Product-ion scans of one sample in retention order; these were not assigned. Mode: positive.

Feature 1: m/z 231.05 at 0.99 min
61.0114 <5.4>
69.0341 <4.6>
84.9724 <2.1>
85.9802 <100.0>
114.0915 <14.0>
120.0447 <3.0>
131.1182 <3.1>
148.9702 <6.1>
163.0179 <6.4>
181.0284 <4.1>
189.0340 <2.5>
231.0484 <21.7>

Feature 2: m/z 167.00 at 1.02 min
61.0113 <24.2>
78.0139 <9.7>
79.0217 <26.5>
90.9481 <8.9>
116.9094 <10.2>
125.0598 <33.3>
134.9198 <54.0>
139.0002 <20.8>
141.0159 <14.9>
142.9668 <40.0>
143.9670 <11.8>
151.0389 <12.0>
152.9303 <12.3>
157.0109 <100.0>

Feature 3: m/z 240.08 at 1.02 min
61.0113 <5.8>
62.0192 <6.4>
84.9602 <100.0>
89.0600 <3.2>
102.9705 <8.5>
109.0143 <3.9>
134.9787 <3.4>
162.9735 <64.2>
179.9550 <3.7>
180.9841 <52.4>
198.9947 <3.4>
240.0834 <7.2>

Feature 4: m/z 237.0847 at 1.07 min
55.9351 <56.3>
61.0112 <9.6>
65.0139 <38.0>
79.0218 <6.5>
151.9590 <10.3>
169.9327 <23.4>
177.0338 <9.9>
183.9120 <66.8>
192.9621 <32.8>
193.9693 <6.5>
201.9224 <31.1>
203.9382 <12.8>
213.9225 <100.0>
237.0854 <11.7>

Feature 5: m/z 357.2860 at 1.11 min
96.0811 <14.2>
113.1079 <5.7>
114.0916 <100.0>
131.1179 <30.3>
209.1647 <20.7>
226.1910 <11.6>
227.1752 <97.3>
228.1788 <4.7>
244.2018 <54.8>
322.2489 <12.6>
339.2756 <14.7>
340.2586 <34.8>
341.2617 <3.4>
357.2856 <49.2>

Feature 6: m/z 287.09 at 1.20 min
152.0341 <9.9>
168.0290 <5.1>
171.0286 <100.0>
172.0316 <3.3>
180.0289 <26.7>
181.0606 <9.9>
184.0603 <67.0>
185.0647 <2.6>
186.0395 <11.9>
198.0397 <3.2>
200.0551 <5.5>
209.0554 <4.1>
212.0557 <2.9>
241.0814 <6.9>

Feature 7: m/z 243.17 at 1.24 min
84.9602 <3.3>
85.0653 <42.0>
113.0599 <30.2>
114.0916 <100.0>
115.0949 <4.7>
131.1180 <15.0>
208.1337 <2.5>

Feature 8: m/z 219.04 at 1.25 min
61.0114 <10.9>
121.0075 <7.5>
134.9563 <12.3>
135.0232 <17.3>
150.9517 <8.3>
153.0339 <7.4>
157.0109 <26.0>
159.0067 <42.5>
159.0230 <22.2>
163.0181 <8.5>
177.0337 <100.0>
181.0286 <8.3>
192.9623 <26.4>
195.0442 <8.8>

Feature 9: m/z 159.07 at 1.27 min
55.9351 <83.7>
57.0343 <26.7>
72.9377 <19.4>
88.9689 <15.7>
90.9481 <17.9>
106.9923 <50.1>
107.9508 <16.4>
114.9717 <14.3>
121.0078 <16.6>
125.0027 <38.7>
128.9509 <100.0>
132.9584 <19.7>
135.9454 <52.6>
146.9614 <21.0>

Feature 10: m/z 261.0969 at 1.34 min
55.0185 <3.5>
69.0341 <10.3>
71.0496 <2.3>
81.0340 <100.0>
82.0374 <2.6>
99.0444 <30.5>
115.0392 <6.2>
141.0546 <9.9>
159.0652 <9.3>
192.9624 <2.6>
201.0756 <2.3>

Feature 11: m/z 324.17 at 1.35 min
118.9426 <17.4>
136.9532 <6.2>
155.9866 <33.6>
159.9458 <11.1>
173.9970 <18.4>
177.9558 <100.0>
178.9454 <10.9>
192.9615 <11.9>
195.9668 <17.9>
203.9712 <11.3>
228.9279 <11.5>
245.9319 <4.5>
245.9810 <5.1>
246.9383 <5.4>

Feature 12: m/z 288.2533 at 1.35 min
62.0608 <10.7>
69.0705 <9.3>
85.0653 <6.1>
102.0917 <100.0>
123.1171 <4.5>
128.1070 <3.4>
184.1700 <3.9>
202.1801 <22.2>
288.2533 <38.1>

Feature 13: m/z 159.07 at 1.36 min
55.9351 <77.0>
69.0341 <12.7>
72.9377 <15.1>
88.9689 <14.6>
90.9481 <18.6>
97.0080 <15.7>
106.9922 <42.4>
107.9507 <15.1>
114.9717 <11.0>
125.0026 <45.4>
128.9508 <100.0>
135.9453 <51.2>
146.9613 <30.7>
153.9558 <18.0>

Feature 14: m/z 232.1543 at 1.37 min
55.0550 <6.4>
69.0341 <2.4>
69.0704 <3.1>
81.0339 <2.3>
83.0497 <7.1>
96.0810 <4.7>
101.0603 <5.2>
111.0443 <9.8>
114.0915 <100.0>
115.0755 <3.3>
115.0950 <2.8>
132.1019 <17.2>
214.1436 <22.6>

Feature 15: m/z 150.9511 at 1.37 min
61.0113 <100.0>
72.9377 <19.0>
90.9481 <10.3>
102.9303 <10.0>
105.9172 <6.3>
105.9632 <10.9>
107.9599 <8.7>
109.0152 <5.3>
117.9173 <4.8>
120.9407 <41.6>
128.0197 <4.9>
135.9277 <20.7>
138.9509 <12.3>
150.9510 <36.3>

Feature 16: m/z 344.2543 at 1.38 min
89.0602 <6.8>
96.0812 <5.4>
114.0915 <100.0>
115.0948 <2.6>
131.1180 <19.2>
133.0860 <2.3>
195.1489 <2.2>
214.1437 <2.5>
227.1751 <34.2>
228.1589 <10.7>
244.2016 <12.0>
326.2429 <15.0>
327.2265 <9.9>

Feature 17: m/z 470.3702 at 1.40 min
96.0811 <21.0>
114.0915 <100.0>
131.1178 <21.8>
209.1647 <47.6>
226.1909 <17.3>
227.1750 <80.5>
244.2017 <46.5>
322.2486 <30.7>
339.2755 <12.2>
340.2592 <43.5>
357.2860 <46.8>
452.3589 <19.2>
453.3439 <23.1>
470.3702 <46.5>

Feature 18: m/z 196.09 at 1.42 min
55.9351 <25.4>
61.0113 <45.3>
62.0191 <17.9>
71.9299 <15.4>
72.9377 <28.6>
79.0218 <25.5>
90.9481 <73.3>
105.9173 <37.0>
117.9171 <13.7>
118.9250 <100.0>
133.9484 <15.2>
135.9276 <18.1>
136.9354 <51.0>
151.9588 <30.3>

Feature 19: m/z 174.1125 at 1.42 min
60.0450 <4.8>
72.0449 <21.1>
72.0814 <17.5>
114.0916 <100.0>
132.1020 <20.3>

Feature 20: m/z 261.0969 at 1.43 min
55.0185 <5.3>
69.0341 <9.9>
81.0340 <100.0>
82.0372 <2.5>
85.0288 <4.7>
99.0444 <31.9>
103.0393 <4.8>
115.0390 <4.7>
117.0545 <2.2>
141.0546 <11.1>
159.0652 <9.4>
192.9622 <4.3>

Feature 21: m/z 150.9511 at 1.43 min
61.0113 <100.0>
67.9354 <5.9>
72.9376 <20.4>
90.9480 <10.2>
102.9302 <8.8>
105.9170 <8.3>
105.9631 <12.2>
107.9600 <10.6>
109.0150 <8.2>
117.9170 <5.3>
120.9406 <43.7>
135.9276 <20.9>
138.9510 <12.6>
150.9510 <35.3>

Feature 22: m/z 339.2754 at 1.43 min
65.9669 <1.7>
69.0704 <1.1>
72.0814 <0.8>
96.0810 <12.2>
113.1076 <3.6>
114.0915 <31.0>
115.0947 <0.8>
131.1180 <3.0>
209.1651 <8.3>
226.1910 <3.7>
227.1751 <13.8>
227.1960 <1.2>
322.2491 <0.8>
339.2750 <100.0>

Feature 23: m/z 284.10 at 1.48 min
152.0706 <11.1>
166.0498 <9.2>
178.0135 <6.8>
181.0369 <5.0>
182.0810 <5.1>
196.0603 <9.5>
205.0606 <12.1>
206.0681 <10.5>
224.0552 <15.8>
234.0632 <5.7>
237.0867 <11.7>
251.0658 <8.1>
265.0817 <100.0>
266.0849 <30.6>

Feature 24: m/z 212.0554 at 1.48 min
53.0393 <4.6>
73.0654 <3.8>
83.0497 <2.4>
88.0762 <2.1>
123.0079 <12.8>
127.0390 <100.0>
128.0424 <4.4>
155.0337 <6.1>
170.0446 <5.6>
180.0290 <16.7>
194.0448 <7.9>
212.0552 <23.5>

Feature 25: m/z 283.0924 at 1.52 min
65.0982 <12.4>
89.0601 <4.8>
114.0918 <14.1>
166.0491 <6.7>
178.0133 <4.3>
196.0606 <3.8>
205.0609 <8.2>
206.0685 <8.3>
224.0550 <14.0>
224.9271 <3.8>
234.0635 <4.4>
237.0865 <12.3>
265.0815 <100.0>
266.0840 <8.3>

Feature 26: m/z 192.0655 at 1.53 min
55.0183 <3.1>
120.0445 <5.2>
132.0444 <3.3>
146.0600 <57.5>
147.0634 <2.4>
148.0392 <16.5>
174.0548 <100.0>
175.0584 <5.4>
192.0654 <16.5>

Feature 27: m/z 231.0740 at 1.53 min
55.9350 <10.2>
61.0113 <24.5>
88.0659 <5.6>
140.9943 <6.1>
150.9704 <6.2>
170.9550 <9.7>
207.9924 <9.5>
226.0039 <11.5>
231.0738 <100.0>

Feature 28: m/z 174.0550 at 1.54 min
55.0186 <15.7>
55.9351 <1.1>
64.0815 <8.6>
71.0497 <16.7>
72.0530 <1.1>
119.0853 <0.9>
120.0445 <12.0>
128.0493 <0.9>
132.0443 <8.9>
132.9580 <1.1>
146.0234 <2.3>
146.0600 <28.1>
156.0439 <5.0>
174.0549 <100.0>

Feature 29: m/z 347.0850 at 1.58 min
113.0480 <4.6>
193.8452 <4.7>
225.9914 <6.3>
287.0345 <8.0>
305.0451 <19.2>
347.0846 <100.0>

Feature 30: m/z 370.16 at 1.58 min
89.0601 <86.2>
133.0863 <8.1>
193.0498 <9.7>
224.0561 <10.9>
236.0548 <100.0>
249.0857 <10.2>
250.0712 <37.5>
252.0488 <7.4>
263.1029 <13.6>
265.0814 <10.2>
266.0658 <10.9>
293.0776 <8.6>
307.0923 <7.5>
325.1011 <18.9>

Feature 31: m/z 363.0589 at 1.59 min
61.0113 <68.4>
119.0137 <58.5>
344.1951 <100.0>

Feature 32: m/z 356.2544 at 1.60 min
85.0652 <11.2>
96.0811 <6.7>
113.0601 <7.0>
113.1076 <3.3>
114.0915 <100.0>
115.0949 <2.9>
131.1179 <9.6>
190.1222 <4.8>
207.1499 <3.2>
208.1329 <16.5>
226.1915 <2.3>
227.1748 <10.5>
244.2012 <4.6>

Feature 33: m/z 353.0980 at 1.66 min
178.0863 <2.1>
181.0495 <11.4>
206.0805 <4.6>
209.0436 <6.0>
222.0761 <8.5>
236.0546 <2.1>
238.0710 <4.8>
247.0713 <2.0>
250.0706 <18.2>
275.0657 <3.0>
276.0734 <9.0>
291.0982 <6.2>
335.0869 <100.0>
336.0899 <7.1>

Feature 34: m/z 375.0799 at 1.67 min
56.0600 <5.6>
65.9681 <20.3>
88.9571 <5.5>
296.9505 <12.4>
302.0266 <27.2>
343.0549 <8.1>
360.8867 <6.2>
375.0793 <100.0>

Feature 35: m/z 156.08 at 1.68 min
53.9398 <3.1>
61.0113 <5.4>
72.9377 <14.2>
74.9381 <2.3>
90.9481 <5.2>
110.0717 <2.9>
113.9639 <21.4>
114.9652 <1.5>
115.9642 <7.5>
126.9555 <3.7>
131.9743 <6.0>
132.9582 <1.8>
133.9502 <2.3>
156.0807 <100.0>

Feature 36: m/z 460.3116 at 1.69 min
79.0213 <2.4>
87.0446 <4.1>
89.0601 <100.0>
133.0860 <30.1>
137.9769 <2.2>
177.1122 <2.5>
238.8761 <2.5>
241.0859 <2.1>

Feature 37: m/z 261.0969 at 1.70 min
55.0185 <10.1>
69.0341 <7.7>
71.0497 <3.8>
81.0340 <100.0>
82.0373 <3.6>
99.0444 <39.0>
115.0392 <6.2>
121.0285 <2.7>
141.0546 <24.5>
159.0651 <9.2>
167.0341 <3.2>
192.9619 <2.7>

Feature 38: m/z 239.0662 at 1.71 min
69.0341 <3.9>
95.0131 <72.6>
113.0234 <2.9>
123.0078 <8.8>
142.0500 <4.6>
152.0342 <9.4>
154.0498 <55.6>
155.0533 <2.4>
179.0453 <5.1>
180.0291 <31.6>
183.0762 <3.7>
208.0240 <100.0>
209.0271 <6.7>
226.0342 <3.7>

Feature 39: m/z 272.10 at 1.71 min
95.0131 <11.5>
154.0498 <100.0>
155.0337 <6.9>
155.0532 <12.5>
180.0292 <7.7>
182.0449 <3.4>
183.0763 <7.9>
184.0604 <4.9>
208.0240 <94.4>
209.0273 <16.2>
212.0552 <3.0>
221.0554 <4.5>
226.0345 <3.7>
239.0660 <9.0>

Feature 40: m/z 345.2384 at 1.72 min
69.0704 <2.9>
96.0812 <6.5>
114.0915 <100.0>
115.0947 <3.8>
132.1019 <15.6>
137.0596 <4.7>
214.1433 <4.1>
227.1754 <7.4>
228.1592 <53.0>
229.1625 <3.9>
245.1858 <13.0>
327.2273 <20.3>

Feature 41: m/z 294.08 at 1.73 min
61.0112 <4.6>
65.9684 <16.8>
70.9852 <4.2>
79.0215 <7.6>
137.9679 <3.6>
216.9773 <23.3>
234.9883 <100.0>
261.0483 <17.2>

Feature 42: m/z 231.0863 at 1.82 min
61.0113 <2.0>
69.0341 <100.0>
70.0375 <2.7>
83.0858 <3.9>
87.0445 <34.5>
129.0547 <35.8>
163.0180 <2.9>
189.0760 <2.2>

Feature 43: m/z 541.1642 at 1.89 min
166.0480 <3.0>
321.1378 <1.6>
366.0801 <6.7>
379.0016 <1.4>
385.2296 <1.3>
452.1125 <1.3>
538.1022 <1.5>
541.1637 <100.0>

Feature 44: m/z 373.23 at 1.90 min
63.9866 <2.6>
63.9895 <19.6>
69.0705 <3.0>
96.0812 <5.2>
114.0915 <100.0>
115.0751 <2.1>
132.1020 <7.4>
225.8853 <5.7>
228.1594 <78.2>
229.1624 <2.6>
294.9547 <34.5>
295.9560 <2.2>

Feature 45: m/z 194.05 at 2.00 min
133.0285 <100.0>
134.0317 <15.8>
137.0597 <18.1>
138.0631 <2.6>
149.0597 <12.4>
150.0628 <2.2>
161.0233 <2.4>
165.0546 <20.3>
166.0584 <3.7>
178.0260 <42.5>
179.0294 <6.9>
194.0528 <99.9>

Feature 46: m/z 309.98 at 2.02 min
164.0466 <30.9>
177.0184 <18.7>
192.0417 <100.0>
193.0475 <8.7>
214.0340 <13.6>
221.9607 <4.7>
223.0390 <8.1>
235.9401 <3.0>
239.9707 <2.9>
250.9632 <3.2>
281.0243 <6.3>
299.0353 <6.1>

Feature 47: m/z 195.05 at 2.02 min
90.9482 <13.7>
118.9251 <24.5>
133.0285 <32.9>
134.0318 <100.0>
135.0337 <9.4>
136.9355 <11.0>
138.0631 <16.4>
145.0285 <29.8>
150.0630 <12.5>
166.0581 <20.6>
166.9952 <11.7>
173.0196 <13.0>
177.0547 <30.6>
179.0296 <45.7>

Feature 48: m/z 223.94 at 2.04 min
55.9351 <11.3>
61.0113 <9.4>
62.0192 <100.0>
63.9694 <16.0>
71.9299 <15.6>
72.9378 <10.3>
90.9482 <13.0>
118.9252 <9.6>
134.9561 <7.2>
137.0120 <10.5>
155.9745 <14.5>
165.0066 <26.7>
165.0546 <9.6>
177.9566 <10.3>

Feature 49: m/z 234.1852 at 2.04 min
160.1120 <14.2>
216.1746 <100.0>
217.1779 <11.5>
234.1851 <13.1>

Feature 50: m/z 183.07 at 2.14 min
95.0496 <2.4>
96.0575 <2.3>
108.0573 <11.0>
109.0652 <4.4>
113.9639 <3.6>
124.0520 <36.9>
125.0609 <2.7>
139.0753 <100.0>
140.0786 <4.7>
155.9746 <3.2>
165.0545 <12.0>

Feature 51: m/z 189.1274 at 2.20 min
79.0217 <4.7>
91.0546 <2.4>
105.0699 <4.6>
119.0856 <6.4>
131.0855 <100.0>
132.0889 <4.4>
144.9471 <7.5>
145.1012 <5.1>
147.0801 <9.8>
147.1167 <33.1>
148.1200 <2.4>
171.1166 <3.9>
189.1271 <26.4>

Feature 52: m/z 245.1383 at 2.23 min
55.0549 <23.8>
57.0342 <21.4>
67.0549 <13.4>
69.0341 <6.8>
69.0705 <7.1>
79.0548 <8.8>
81.0704 <8.5>
83.0860 <31.8>
97.1016 <100.0>
107.0858 <21.6>
125.0962 <83.2>
171.1015 <9.0>
189.1120 <18.3>
240.0445 <7.1>

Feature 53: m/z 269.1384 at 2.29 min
111.0809 <52.2>
119.0859 <44.9>
145.1013 <30.3>
147.0806 <86.9>
149.0962 <42.3>
157.0861 <71.1>
159.1167 <32.6>
163.1119 <60.7>
175.0755 <100.0>
187.1121 <34.9>
191.1064 <46.9>
205.1224 <93.1>
233.1173 <51.9>
251.1276 <33.9>

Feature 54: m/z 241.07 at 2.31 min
57.0343 <6.4>
65.8881 <7.4>
84.9602 <100.0>
95.0862 <2.7>
102.9704 <3.9>
125.0965 <2.2>
159.0653 <20.9>
162.9736 <60.6>
167.0706 <8.2>
180.9842 <37.7>
181.0472 <13.4>
181.9964 <3.5>
208.8831 <2.5>
241.0679 <3.0>

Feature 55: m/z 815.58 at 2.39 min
205.2051 <0.6>
314.1237 <0.6>
392.8672 <0.7>
462.1719 <0.7>
707.9442 <0.6>
775.1208 <0.6>
815.5797 <100.0>

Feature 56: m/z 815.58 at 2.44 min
64.0675 <8.9>
64.0705 <2.4>
104.9459 <0.7>
399.3895 <0.8>
815.5800 <100.0>

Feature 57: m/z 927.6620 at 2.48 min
64.5057 <1.5>
927.6616 <100.0>

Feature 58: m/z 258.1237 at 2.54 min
69.0340 <2.1>
86.0605 <8.3>
95.0859 <2.1>
101.9502 <2.8>
112.0759 <86.7>
113.0794 <3.1>
147.0552 <14.2>
173.0709 <37.3>
179.9636 <2.1>
197.9743 <4.1>
234.9516 <3.0>
240.1129 <100.0>
241.1161 <8.4>
258.1236 <59.5>

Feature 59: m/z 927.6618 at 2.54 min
64.5075 <4.4>
927.6601 <100.0>

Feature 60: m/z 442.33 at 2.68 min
64.0468 <3.9>
96.0812 <4.3>
113.1076 <3.7>
114.0915 <100.0>
115.0947 <4.2>
132.1020 <4.6>
197.1645 <2.7>
209.1646 <6.1>
227.1750 <7.5>
228.1592 <32.5>
245.1855 <10.7>
340.2591 <5.1>
341.2424 <10.7>
358.2694 <5.2>

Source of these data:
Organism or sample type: Euphorbiaceae
MS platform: Q-Exactive Plus
Study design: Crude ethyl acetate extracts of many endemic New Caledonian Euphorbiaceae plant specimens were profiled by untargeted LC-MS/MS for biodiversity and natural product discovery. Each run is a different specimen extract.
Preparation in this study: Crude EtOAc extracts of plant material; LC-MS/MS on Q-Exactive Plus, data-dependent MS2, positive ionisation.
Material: plant crude extract
Method: Q-Exactive Plus, ddMS2, positive mode
Extract: ethyl acetate
Setting: New Caledonia
Project: New Caledonian Euphorbiaceae part2
Accession: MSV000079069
